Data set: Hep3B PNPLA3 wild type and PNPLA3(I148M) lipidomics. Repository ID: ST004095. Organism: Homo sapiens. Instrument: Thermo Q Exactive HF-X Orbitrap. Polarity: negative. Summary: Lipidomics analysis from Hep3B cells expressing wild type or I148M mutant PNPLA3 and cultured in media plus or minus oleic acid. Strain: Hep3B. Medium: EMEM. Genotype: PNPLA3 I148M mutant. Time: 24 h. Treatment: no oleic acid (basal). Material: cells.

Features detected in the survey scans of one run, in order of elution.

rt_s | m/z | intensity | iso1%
767 | 1616.1810 | 2.9e5 | -
767 | 1451.0875 | 1.9e5 | -
768 | 716.8850 | 2.2e5 | 56
768 | 1544.0868 | 1.5e5 | 90
769 | 1434.0535 | 3.8e5 | 127
769 | 846.4808 | 2.6e5 | -
769 | 722.1438 | 2.5e5 | -
769 | 710.9703 | 2.4e5 | -
769 | 831.0407 | 1.5e5 | -
770 | 806.0006 | 1.6e5 | -
770 | 1615.1679 | 2.4e5 | -
770 | 716.1867 | 1.5e5 | -
770 | 1641.1860 | 1.4e5 | -
770 | 206.9723 | 8.9e4 | -
771 | 736.6815 | 2.2e5 | -
771 | 1570.1030 | 1.9e5 | -
771 | 847.4841 | 1.6e5 | -
772 | 960.5496 | 1.1e5 | -
773 | 872.4980 | 2.9e5 | 60
773 | 827.5649 | 1.2e5 | -
773 | 737.6725 | 1.1e5 | -
773 | 1509.0732 | 8.8e4 | -
773 | 483.4414 | 8.2e4 | -
774 | 878.5138 | 1.9e5 | -
774 | 742.9264 | 1.5e5 | -
774 | 883.6173 | 1.4e5 | -
775 | 742.1751 | 2.4e5 | 47
775 | 1614.1664 | 2.1e5 | -
775 | 794.6293 | 1.2e5 | -
775 | 244.9852 | 1.1e5 | -
775 | 716.1756 | 1.1e5 | -
776 | 481.4628 | 1.5e5 | -
776 | 249.9780 | 1.3e5 | -
777 | 862.5600 | 2.7e5 | -
777 | 860.5439 | 2.3e5 | -
777 | 923.5837 | 2.3e5 | -
778 | 736.5299 | 2.3e5 | -
778 | 791.5652 | 1.1e5 | -
778 | 704.5236 | 1.0e5 | -
779 | 1044.8571 | 1.7e5 | -
780 | 1500.0986 | 2.1e5 | -
781 | 1558.0792 | 3.4e5 | -
781 | 1097.8586 | 2.6e5 | -
781 | 851.5089 | 2.0e5 | -
781 | 803.5648 | 1.9e5 | -
781 | 731.6210 | 1.7e5 | -
781 | 1514.1125 | 1.6e5 | -
781 | 834.4822 | 1.5e5 | -
782 | 773.7763 | 3.8e5 | -
782 | 761.3851 | 3.7e5 | -
782 | 303.2326 | 2.3e5 | -
782 | 481.3320 | 1.7e5 | -
782 | 710.6507 | 1.5e5 | -
783 | 818.5607 | 2.8e5 | -
783 | 473.2823 | 2.0e5 | -
783 | 701.5843 | 1.9e5 | -
783 | 1501.1016 | 1.9e5 | -
784 | 850.5005 | 3.8e5 | -
784 | 1009.9040 | 3.3e5 | -
784 | 425.4000 | 2.0e5 | -
786 | 664.5156 | 2.3e5 | -
786 | 652.5125 | 2.2e5 | -
787 | 874.5705 | 1.3e5 | -
787 | 1580.1571 | 1.1e5 | -
787 | 483.4419 | 1.1e5 | -
787 | 578.5157 | 9.6e4 | -
787 | 1594.1010 | 8.9e4 | -
788 | 777.6122 | 3.5e5 | 45
789 | 826.5612 | 3.0e5 | 60
789 | 828.5750 | 2.5e5 | 55
789 | 859.6185 | 1.1e5 | -
789 | 271.2279 | 3.8e4 | -
790 | 1327.8112 | 1.9e5 | 80
790 | 934.5351 | 1.2e5 | -
790 | 1140.7251 | 9.3e4 | -
790 | 786.5271 | 5.3e4 | -
790 | 850.5595 | 4.8e4 | -
790 | 201.1443 | 4.7e4 | -
791 | 940.5494 | 1.8e5 | -
791 | 704.5231 | 1.7e5 | 39
791 | 1590.1658 | 1.1e5 | 96
791 | 1565.1552 | 9.2e4 | -
791 | 804.6467 | 8.8e4 | -
791 | 852.5752 | 8.7e4 | -
791 | 583.5306 | 6.4e4 | -
791 | 242.1760 | 4.9e4 | -
792 | 1616.1820 | 9.8e4 | 102
792 | 821.5662 | 8.9e4 | -
792 | 814.5602 | 3.4e5 | 49
792 | 830.4997 | 1.3e5 | -
792 | 838.5973 | 7.4e4 | -
792 | 1570.1059 | 5.4e4 | -
793 | 771.5737 | 2.4e5 | -
793 | 830.1534 | 7.0e4 | -
793 | 640.6242 | 6.7e4 | -
793 | 1045.8603 | 6.0e4 | -
793 | 1512.0946 | 5.5e4 | -
793 | 914.5517 | 5.2e4 | -
793 | 313.2385 | 4.9e4 | -
793 | 216.8792 | 4.3e4 | -
